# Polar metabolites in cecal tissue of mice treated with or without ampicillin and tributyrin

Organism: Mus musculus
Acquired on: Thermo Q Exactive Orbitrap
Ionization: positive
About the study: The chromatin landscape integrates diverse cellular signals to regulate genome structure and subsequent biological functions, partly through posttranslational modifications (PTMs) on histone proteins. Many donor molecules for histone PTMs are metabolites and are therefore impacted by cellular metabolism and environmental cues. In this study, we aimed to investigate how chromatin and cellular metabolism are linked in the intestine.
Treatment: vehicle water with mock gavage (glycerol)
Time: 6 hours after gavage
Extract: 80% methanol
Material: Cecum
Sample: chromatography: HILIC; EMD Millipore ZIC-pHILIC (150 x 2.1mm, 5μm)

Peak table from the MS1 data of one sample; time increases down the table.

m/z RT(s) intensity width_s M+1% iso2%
72.999 485 3.2e5 25 - -
271.075 485 8.6e4 11 - -
269.113 485 7.5e4 19 - -
506.279 485 1.8e5 17 30 -
240.098 487 2.7e5 25 - -
85.028 487 2.4e5 10 - -
141.066 487 1.7e5 21 - -
216.087 487 1.3e5 23 - -
57.034 487 9.4e4 21 - -
365.120 487 8.1e4 13 - -
192.069 487 6.8e4 48 - -
253.118 487 6.5e4 11 - -
215.139 488 2.3e5 48 - -
56.050 488 1.6e5 44 - -
220.100 488 9.7e4 21 - -
127.123 488 8.5e4 15 - -
485.120 489 9.1e4 19 28 -
126.066 490 3.9e5 19 - -
156.102 490 1.9e5 29 - -
213.123 490 1.2e5 19 - -
115.123 490 7.9e4 49 - -
171.185 490 6.8e4 53 - -
561.328 491 8.0e4 23 - -
226.082 492 3.7e5 17 - -
436.160 492 1.2e5 17 - -
115.086 492 1.1e5 25 - -
362.120 492 7.4e4 13 - -
142.123 492 6.9e4 17 - -
88.050 492 6.6e4 40 - -
248.113 492 6.3e4 17 - -
162.112 494 2.5e5 15 - -
240.122 494 8.2e4 13 - -
461.254 495 1.0e5 19 22 -
219.134 496 3.6e5 27 - -
217.118 496 3.0e5 31 - -
307.151 496 2.9e5 27 - -
206.092 496 1.9e5 13 - -
95.060 496 1.4e5 88 - -
260.149 496 9.0e4 13 - -
230.102 496 8.6e4 13 - -
228.134 496 6.9e4 8 - -
213.087 496 6.7e4 10 - -
113.071 496 6.6e4 50 - -
84.044 496 6.6e4 13 - -
73.000 498 7.0e5 10 - -
176.005 498 2.8e5 19 - -
160.031 498 2.7e5 21 - -
182.104 498 2.6e5 25 - -
137.097 498 1.8e5 10 - -
228.069 498 1.7e5 19 - -
300.144 498 1.6e5 27 - -
55.029 498 1.6e5 10 - -
274.140 498 1.1e5 15 - -
119.035 498 7.5e4 19 - -
130.123 498 6.5e4 46 - -
178.072 500 5.7e5 19 - -
60.044 500 3.5e5 201 - -
169.061 500 1.9e5 31 - -
229.097 500 1.5e5 13 - -
112.087 500 1.5e5 110 - -
252.171 500 1.0e5 46 - -
175.999 500 1.0e5 11 - -
96.044 500 9.1e4 46 - -
200.054 502 2.8e5 17 - -
311.040 502 1.7e5 19 - -
149.082 502 1.6e5 103 - -
79.021 502 1.5e5 159 - -
274.081 502 1.2e5 19 - -
171.149 502 1.0e5 74 - -
197.128 502 1.0e5 17 - -
160.025 502 8.4e4 17 - -
611.267 502 1.2e5 17 33 9
495.239 502 8.7e4 17 29 -
177.000 504 3.5e5 21 - -
218.102 504 3.4e5 36 - -
172.116 504 3.1e5 103 - -
200.091 504 2.8e5 17 - -
136.993 504 1.7e5 13 - -
137.098 504 1.7e5 10 - -
234.087 504 1.3e5 13 - -
236.150 504 9.2e4 17 - -
208.064 504 9.0e4 15 - -
110.035 504 8.5e4 17 - -
434.195 504 7.0e4 8 - -
241.154 506 7.1e5 122 - -
100.075 506 6.6e5 23 - -
90.055 506 6.5e5 79 - -
188.092 506 2.6e5 31 - -
154.061 506 2.6e5 19 - -
168.065 506 2.1e5 23 - -
158.081 506 2.0e5 44 - -
55.029 506 1.5e5 10 - -
154.072 506 1.3e5 17 - -
225.123 506 1.2e5 25 - -
611.345 506 2.9e5 25 39 8
633.326 506 7.6e4 23 36 -
73.000 508 7.6e5 13 - -
170.081 508 4.4e5 29 - -
200.128 508 3.0e5 27 - -
186.112 508 2.1e5 23 - -
195.088 508 1.5e5 54 - -
114.055 508 1.5e5 17 - -
103.086 508 1.3e5 40 - -
298.114 508 1.3e5 17 - -
311.160 508 9.0e4 21 - -
496.304 508 8.0e4 23 - -
631.311 508 7.5e4 25 34 -
120.065 509 9.7e4 46 - -
170.117 509 9.1e4 63 - -
184.097 509 8.4e4 21 - -
294.133 509 7.2e4 21 - -
138.066 509 6.7e4 25 - -
609.329 510 2.8e5 25 38 -
133.105 511 1.2e5 19 - -
269.161 511 8.2e4 13 - -
171.185 511 7.3e4 33 - -
143.118 511 7.0e4 25 - -
59.073 513 5.6e5 19 - -
162.055 513 3.3e5 19 - -
224.139 513 2.4e5 19 - -
108.048 513 2.3e5 21 - -
219.170 513 2.2e5 17 - -
160.133 513 2.0e5 15 - -
210.076 513 1.8e5 25 - -
128.028 513 9.9e4 15 - -
127.086 513 9.3e4 101 - -
156.077 513 8.9e4 13 - -
100.039 513 7.9e4 52 - -
89.071 513 7.8e4 38 - -
256.085 513 6.5e4 15 - -
643.334 514 7.3e4 54 41 -
200.176 515 6.7e5 13 9 -
259.129 515 4.6e5 17 - -
176.092 515 4.1e5 15 - -
73.000 515 3.4e5 8 - -
155.081 515 3.1e5 21 - -
164.092 515 2.7e5 25 - -
203.102 515 1.8e5 25 - -
114.055 515 1.7e5 17 - -
116.143 515 1.4e5 21 - -
77.073 515 1.3e5 21 - -
245.149 515 1.0e5 42 - -
202.107 515 9.4e4 37 - -
146.092 515 9.3e4 15 - -
283.108 515 9.3e4 17 - -
117.102 515 8.8e4 33 - -
312.144 515 8.2e4 21 - -
210.087 515 8.0e4 21 - -
144.048 515 6.4e4 33 - -
207.080 517 4.7e5 15 - -
182.027 517 1.5e5 15 - -
178.053 517 1.2e5 21 - -
226.180 517 9.7e4 38 - -
187.079 517 9.1e4 15 - -
237.160 517 8.1e4 21 - -
504.263 518 5.2e5 19 29 2
155.118 519 7.1e4 21 - -
180.102 519 6.9e4 27 - -
85.028 521 2.1e5 6 - -
146.980 521 2.0e5 42 - -
468.307 521 7.5e4 73 - -
164.074 523 4.2e5 17 - -
139.123 523 3.0e5 19 - -
160.097 523 2.6e5 44 - -
60.081 523 1.2e5 36 - -
182.118 523 1.1e5 15 - -
279.134 523 9.7e4 35 - -
210.123 523 6.8e4 23 - -
232.118 525 7.7e5 25 14 -
106.086 525 3.8e5 27 - -
157.170 525 2.6e5 124 - -
191.164 525 1.5e5 59 - -
190.098 525 1.2e5 13 - -
120.080 525 1.2e5 12 - -
244.191 525 1.2e5 38 - -
242.158 525 1.1e5 59 - -
230.102 525 1.0e5 25 - -
98.071 525 9.8e4 42 - -
257.149 525 9.0e4 31 - -
195.123 525 8.7e4 42 - -
130.050 525 8.5e4 19 - -
194.102 525 8.3e4 19 - -
193.155 525 7.6e4 25 - -
168.077 525 7.5e4 17 - -
277.199 525 7.4e4 42 - -
214.107 525 7.3e4 15 - -
192.105 525 6.7e4 12 - -
117.066 525 6.6e4 13 - -
216.086 525 6.5e4 25 - -
122.071 525 6.4e4 6 - -
174.087 525 6.3e4 10 - -
136.112 527 3.2e5 19 - -
145.049 527 1.6e5 8 - -
132.065 527 1.3e5 31 - -
231.112 527 1.0e5 15 - -
240.123 527 8.2e4 21 - -
202.118 527 6.9e4 17 - -
73.000 529 3.9e5 8 - -
260.149 529 3.6e5 25 - -
228.098 529 2.5e5 13 - -
